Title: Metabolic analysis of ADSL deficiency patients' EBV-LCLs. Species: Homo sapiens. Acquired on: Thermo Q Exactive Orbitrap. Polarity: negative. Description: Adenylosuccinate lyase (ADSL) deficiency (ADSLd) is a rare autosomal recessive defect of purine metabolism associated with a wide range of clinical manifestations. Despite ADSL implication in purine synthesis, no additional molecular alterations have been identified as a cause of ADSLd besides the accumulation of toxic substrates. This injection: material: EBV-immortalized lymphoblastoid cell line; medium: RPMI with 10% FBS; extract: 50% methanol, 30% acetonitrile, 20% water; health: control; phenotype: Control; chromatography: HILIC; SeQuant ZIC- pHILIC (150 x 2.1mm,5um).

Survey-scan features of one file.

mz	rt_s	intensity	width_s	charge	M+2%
314.729	134	1.4e6	12	-	-
232.764	134	1.2e6	9	-	-
298.761	134	1.2e6	12	-	-
219.864	134	1.1e6	7	-	-
374.733	134	1.1e6	9	-	-
294.800	134	1.0e6	9	-	-
476.627	134	1.0e6	7	-	-
221.862	134	9.4e5	7	-	-
292.768	135	4.7e6	11	1	-
203.834	135	4.2e6	16	-	-
207.830	135	1.7e6	14	-	-
249.782	135	9.8e5	17	-	-
194.869	136	4.2e6	19	1	87
105.936	136	2.5e6	11	-	-
216.830	136	1.5e6	26	-	-
178.815	137	2.0e6	21	-	-
115.077	137	2.0e6	4	-	-
100.986	139	2.0e6	18	-	-
176.817	139	1.3e6	21	-	-
190.054	139	1.1e6	7	1	-
180.813	139	9.8e5	21	-	-
75.009	140	9.5e7	6	1	1
105.936	140	1.8e6	5	-	-
143.108	141	1.3e6	20	-	-
75.009	142	9.8e7	21	1	1
172.958	142	1.4e6	31	-	-
94.981	145	6.6e6	19	-	-
93.035	147	4.7e6	107	-	-
143.108	147	1.6e6	15	-	-
94.981	150	7.0e6	5	-	-
115.077	151	2.4e6	264	-	-
132.929	151	1.7e6	13	-	-
130.931	152	4.2e6	13	-	-
114.936	152	3.9e6	5	-	-
101.061	152	3.7e6	26	-	-
91.022	152	2.0e6	29	-	-
116.935	152	1.8e6	14	-	-
239.140	152	1.5e6	43	1	-
138.020	152	1.1e6	189	-	-
154.087	152	9.5e5	8	1	-
237.125	154	1.5e7	6	1	1
173.046	154	1.4e6	6	-	-
121.030	155	6.6e6	5	1	-
190.054	155	5.1e6	5	1	-
176.039	155	3.3e6	5	-	-
353.049	155	2.5e6	5	1	-
87.045	155	2.2e6	16	1	-
121.041	155	2.1e6	6	-	-
178.051	155	1.9e6	5	1	-
192.067	155	1.7e6	4	1	-
129.056	155	1.5e6	6	1	-
85.030	155	1.4e6	7	-	-
186.114	155	1.2e6	4	-	-
229.039	155	1.1e6	4	-	-
137.036	156	2.2e6	5	-	-
126.953	156	1.0e6	5	-	-
115.040	156	9.8e5	18	1	-
482.255	156	9.6e5	6	2	-
168.067	162	1.1e6	8	1	-
87.009	165	2.7e6	22	1	-
87.045	167	1.5e6	9	-	-
218.104	170	1.4e7	24	1	1
89.025	170	2.2e6	10	-	-
93.035	172	3.7e6	11	-	-
130.051	174	1.3e6	22	-	-
87.045	176	1.4e6	8	-	-
89.025	180	5.0e6	10	-	-
87.045	181	1.4e6	8	-	-
93.035	183	3.8e6	11	-	-
94.981	184	6.7e6	17	-	-
172.958	184	1.9e6	53	-	-
91.022	184	1.8e6	10	-	-
143.108	185	1.2e6	13	-	-
89.025	188	1.3e7	8	-	-
134.047	190	1.8e6	11	1	-
160.062	192	1.7e6	24	1	-
181.051	193	3.9e6	23	1	-
89.025	194	5.1e7	6	1	4
134.047	195	9.5e5	13	-	-
90.028	198	2.3e6	8	-	-
187.042	199	1.6e6	21	1	-
89.024	200	7.0e7	20	1	1
87.045	202	1.4e6	8	-	-
94.981	204	7.0e6	29	-	-
90.028	204	2.3e6	9	-	-
91.022	205	2.1e6	10	-	-
146.046	205	1.2e6	16	1	-
156.963	207	3.0e6	10	1	10
93.035	210	4.0e6	28	-	-
100.986	210	1.9e6	87	-	-
87.045	210	1.5e6	9	-	-
90.028	212	2.1e6	5	-	-
91.022	213	1.8e6	9	1	-
90.028	214	1.9e6	9	-	-
146.966	217	3.3e6	23	-	-
91.022	218	1.9e6	9	1	-
89.025	219	4.7e7	9	-	-
87.045	219	1.5e6	10	-	-
94.981	222	6.5e6	15	-	-
164.072	222	3.9e6	16	1	-
306.058	223	1.9e6	13	1	3
237.092	227	9.1e6	29	1	1
87.045	227	1.5e6	5	-	-
87.045	232	1.4e6	8	-	-
143.108	233	1.3e6	47	-	-
213.013	233	1.2e6	15	1	-
91.022	234	1.9e6	11	-	-
138.020	234	1.0e6	86	-	-
150.017	236	1.3e6	33	1	-
87.045	237	1.4e6	14	-	-
217.083	239	1.9e6	29	-	-
100.986	239	1.7e6	8	-	-
128.035	241	9.6e7	30	1	1
91.022	243	2.0e6	5	-	-
87.045	248	1.5e6	20	-	-
302.001	248	1.5e6	27	-	-
143.108	251	1.4e6	26	-	-
91.022	252	1.9e6	11	-	-
94.981	256	6.8e6	24	-	-
131.091	256	1.0e6	26	-	-
146.046	261	1.3e7	29	1	1
94.981	262	7.4e6	9	-	-
89.025	262	3.9e6	29	-	-
124.992	262	1.6e6	27	-	-
93.035	272	3.9e6	5	-	-
166.054	273	3.4e6	39	-	-
94.981	275	7.2e6	8	-	-
91.022	275	1.8e6	8	-	-
93.035	276	3.8e6	25	-	-
130.087	281	1.6e7	42	1	-
94.981	281	7.5e6	8	-	-
267.074	282	1.2e6	16	1	-
87.045	286	1.4e6	6	-	-
91.022	287	1.7e6	23	-	-
143.108	292	1.2e6	30	-	-
148.044	296	2.5e6	15	1	5
94.981	298	8.0e6	15	-	-
94.981	300	7.8e6	6	-	-
100.986	305	1.9e6	133	-	-
94.981	308	8.0e6	10	-	-
91.022	308	1.8e6	11	-	-
93.035	309	3.9e6	15	-	-
87.045	310	1.4e6	6	-	-
94.981	313	8.1e6	6	-	-
87.045	314	1.4e6	6	-	-
166.054	317	3.4e6	28	-	-
143.108	317	1.3e6	49	-	-
151.026	319	2.5e6	23	1	1
91.022	320	1.8e6	16	-	-
138.020	320	9.6e5	15	-	-
166.054	322	3.5e6	5	-	-
87.045	324	1.4e6	23	-	-
94.981	325	8.2e6	8	-	-
166.054	327	3.5e6	15	-	-
138.020	328	9.7e5	15	-	-
94.981	332	8.2e6	6	-	-
172.958	332	3.1e6	110	-	-
91.022	344	1.8e6	52	-	-
87.045	347	1.4e6	8	-	-
166.054	352	3.4e6	29	-	-
143.108	356	1.2e6	9	-	-
87.045	357	1.4e6	11	-	-
125.125	357	9.6e5	8	-	-
116.072	361	3.9e6	24	1	-
143.108	363	1.2e6	9	-	-
93.035	365	3.8e6	33	-	-
87.045	365	1.5e6	13	-	-
94.981	366	7.8e6	9	-	-
124.122	367	2.5e7	21	1	1
123.902	367	1.4e6	20	-	-
166.054	371	3.1e6	10	-	-
125.125	371	9.8e5	8	-	-
87.045	377	1.4e6	6	-	-
143.108	378	1.2e6	26	-	-
93.035	381	3.5e6	8	-	-
87.045	381	1.3e6	5	-	-
116.072	381	9.8e5	15	-	-
101.061	387	2.3e6	15	-	-
91.022	388	1.7e6	29	-	-
187.038	388	1.0e6	19	1	35
169.834	390	4.7e6	28	1	49
93.035	390	3.3e6	14	-	-
87.045	390	1.3e6	14	-	-
92.928	392	2.0e6	16	-	-
136.892	392	1.5e6	48	-	-
114.056	393	2.1e7	23	1	-
134.895	393	4.5e6	25	-	-
136.033	393	1.2e6	8	-	-
135.030	395	2.3e7	29	1	1
96.970	400	2.3e7	18	-	-
98.967	400	8.9e6	16	-	-
93.035	400	2.9e6	5	-	-
136.863	400	1.8e6	48	-	-
94.925	400	1.5e6	6	-	-
132.868	401	6.5e6	46	-	-
134.865	401	5.3e6	45	-	-
87.045	402	1.2e6	15	-	-
134.895	403	3.9e6	5	-	-
94.925	405	2.1e6	5	-	-
96.970	406	2.8e7	8	1	-
208.935	410	1.5e7	18	-	-
210.932	410	5.9e6	18	-	-
93.035	410	2.6e6	10	-	-
209.934	410	1.5e6	18	1	40
92.928	411	3.9e6	19	-	-
94.925	411	2.8e6	14	-	-
246.057	411	1.4e6	33	1	-
96.970	412	2.6e7	14	-	-
286.912	412	2.9e6	16	-	-
288.909	412	1.2e6	18	-	-
232.925	413	1.0e6	14	-	-
93.035	417	3.1e6	6	-	-
215.033	421	6.7e6	24	1	34
170.833	422	4.0e6	9	-	-
168.836	422	2.5e6	9	-	-
172.830	422	2.2e6	8	-	-
87.045	422	1.3e6	11	-	-
169.834	423	7.4e6	9	-	-
167.837	423	5.5e6	9	-	-
171.832	423	3.5e6	9	-	-
91.022	425	1.7e6	14	-	-
94.981	426	7.5e6	15	-	-
287.052	428	2.6e6	20	1	2
157.123	431	1.6e6	512	-	-
143.108	431	1.4e6	19	-	-
138.020	431	1.0e6	218	-	-
121.030	431	1.0e6	93	-	-
94.981	432	8.3e6	9	-	-
93.035	432	3.8e6	15	-	-
123.902	432	1.4e6	14	-	-
91.022	433	1.9e6	10	-	-
120.067	435	1.2e6	8	-	-
143.108	435	1.2e6	10	-	-
94.981	438	8.1e6	6	-	-
166.054	438	3.1e6	26	-	-
180.067	440	3.9e6	20	1	-
135.030	440	2.2e6	14	-	-
120.067	441	2.1e6	19	1	-
94.981	443	8.5e6	8	-	-
91.022	447	1.9e6	32	-	-
166.054	449	3.2e6	6	-	-
135.030	449	2.9e6	22	-	-
94.981	451	8.9e6	10	-	-
143.108	451	1.2e6	10	-	-
93.035	455	3.9e6	24	-	-
94.981	459	9.2e6	15	-	-
87.045	461	1.5e6	30	-	-
167.021	461	1.1e6	19	1	-
93.035	464	3.5e6	11	-	-
165.041	469	1.9e6	34	1	-
143.108	469	1.2e6	19	-	-
87.045	470	1.5e6	9	-	-
102.056	474	1.1e6	5	-	-
102.056	478	1.0e6	6	-	-
93.035	479	3.9e6	20	-	-
91.022	479	1.9e6	15	-	-
143.108	479	1.2e6	10	-	-
87.045	480	1.4e6	16	-	-
164.039	483	1.4e6	19	-	-
102.056	484	1.2e6	18	-	-
94.981	485	9.0e6	21	-	-
181.072	488	4.2e6	34	-	-
94.981	489	8.9e6	5	-	-
143.108	491	1.2e6	11	-	-
166.054	493	3.7e6	48	-	-
245.043	497	4.0e6	19	1	2
87.045	497	1.5e6	21	-	-
91.022	498	1.9e6	44	-	-
143.108	498	1.3e6	9	-	-
93.035	499	3.9e6	20	-	-
94.981	507	9.1e6	16	-	-
166.054	508	3.8e6	11	-	-
143.108	512	1.2e6	14	-	-
94.981	517	9.2e6	8	-	-
172.958	517	3.7e6	102	-	-
102.056	517	9.8e5	26	-	-
93.035	518	3.7e6	14	-	-
143.108	523	1.2e6	11	-	-
94.981	526	9.4e6	6	-	-
195.051	526	5.1e6	28	1	2
102.056	526	9.8e5	15	-	-
94.981	529	9.3e6	15	-	-
143.108	529	1.2e6	9	-	-
165.019	533	1.6e6	29	1	-
166.054	536	3.9e6	26	-	-
121.030	536	1.2e6	318	-	-
93.035	537	3.7e6	10	-	-
124.007	537	1.6e6	5	-	-
87.045	538	1.4e6	6	-	-
91.022	539	1.8e6	5	-	-
298.115	542	1.7e6	15	1	3
292.017	542	1.4e6	15	-	-
118.051	543	1.5e7	16	1	1
93.035	546	3.9e6	21	-	-
87.045	546	1.4e6	10	-	-
94.981	548	8.0e6	18	1	-
102.056	551	1.0e6	26	-	-
124.007	554	7.3e7	18	1	4
271.004	554	2.5e6	18	1	9
304.071	554	9.8e5	21	-	-
101.061	556	2.7e6	156	-	-
115.077	556	2.2e6	204	-	-
249.022	556	2.0e6	11	1	8
87.045	556	1.4e6	5	-	-
143.108	556	1.2e6	39	-	-
297.973	557	2.0e6	18	-	-
91.022	557	2.0e6	28	-	-
114.056	562	1.4e6	14	-	-
102.056	562	1.1e6	18	-	-
89.025	563	1.7e6	52	-	-
93.035	566	3.6e6	13	-	-
101.061	566	2.5e6	47	-	-
87.045	566	1.4e6	13	-	-
94.981	567	8.7e6	6	-	-
88.040	568	1.1e6	5	-	-
166.054	570	3.6e6	33	-	-
130.051	571	2.4e7	14	1	1
310.115	571	1.8e6	11	1	-
131.054	571	1.3e6	11	1	-
304.017	572	1.0e6	12	-	-
88.040	573	3.0e6	5	-	-
94.981	575	9.6e6	7	-	-
87.045	577	1.3e6	16	-	-
88.040	580	4.3e6	11	1	-
169.098	580	1.2e6	184	-	-
94.981	581	1.1e7	16	-	-
172.958	581	4.4e6	42	-	-
130.062	581	1.0e6	8	1	-
171.006	586	1.6e6	15	1	-
154.062	587	5.0e6	28	1	-
318.096	587	2.8e6	15	1	3
102.056	592	1.1e6	29	-	-
96.970	592	9.5e5	136	-	-
94.981	593	1.0e7	6	-	-
87.045	593	1.4e6	11	-	-
114.056	593	1.3e6	55	-	-
143.108	593	1.2e6	6	-	-
100.986	595	2.1e6	58	-	-
108.013	595	1.5e6	13	-	-
166.054	596	3.4e6	16	-	-
138.020	596	9.6e5	38	-	-
166.054	602	3.2e6	57	-	-
91.022	605	1.8e6	16	-	-
87.045	605	1.4e6	10	-	-
93.035	606	3.6e6	18	-	-
319.027	606	1.5e6	25	1	7
84.009	606	9.8e5	82	-	-
143.108	609	1.2e6	30	-	-
100.986	610	1.7e6	7	-	-
102.056	610	1.2e6	16	-	-
101.061	611	2.6e6	4	-	-
113.036	612	1.9e6	6	-	-
145.062	614	2.3e8	14	1	1
146.065	614	1.3e7	12	1	1
313.113	614	7.0e6	15	1	1
167.044	614	5.6e6	16	1	-
291.131	614	3.8e6	11	1	1
91.022	614	1.9e6	9	-	-
146.059	614	1.6e6	14	1	-
89.025	614	1.6e6	20	-	-
127.051	615	7.8e6	15	1	-
128.035	615	4.6e6	15	1	-
481.165	615	1.4e6	14	-	-
123.902	615	1.3e6	137	-	-
84.009	615	1.1e6	10	-	-
115.077	616	2.0e6	29	-	-
277.116	616	1.1e6	11	1	-
131.046	619	3.5e7	14	1	1
113.036	619	3.1e6	10	1	-
101.061	619	2.7e6	24	-	-
91.022	619	1.9e6	16	-	-
114.020	619	1.8e6	11	1	-
299.098	620	2.3e6	14	1	-
96.970	620	9.4e5	11	-	-
93.035	621	3.9e6	24	-	-
114.056	622	1.1e6	16	-	-
138.020	624	9.6e5	146	1	-
172.958	629	3.4e6	11	-	-
104.035	634	4.0e6	15	1	-
100.986	634	2.2e6	21	-	-
346.056	635	1.6e7	11	1	2
161.046	635	4.9e6	11	1	-
218.067	636	1.0e7	9	1	1
306.077	639	8.2e7	12	1	4
328.059	639	1.7e6	14	1	6
74.025	640	1.8e6	14	-	-
152.535	640	1.6e6	12	2	-
146.039	641	1.9e6	7	-	-
146.046	644	3.1e8	14	1	1
102.056	644	1.8e7	14	1	-
128.035	644	1.8e7	14	1	1
91.022	644	1.9e6	19	-	-
147.043	644	1.3e6	11	-	-
168.028	645	6.5e6	14	1	-
115.077	645	1.9e6	34	-	-
89.025	645	1.5e6	19	-	-
540.054	645	1.1e6	13	-	-
188.056	646	5.4e6	11	1	-
315.081	646	4.3e6	12	1	-
662.103	646	3.4e6	13	1	5
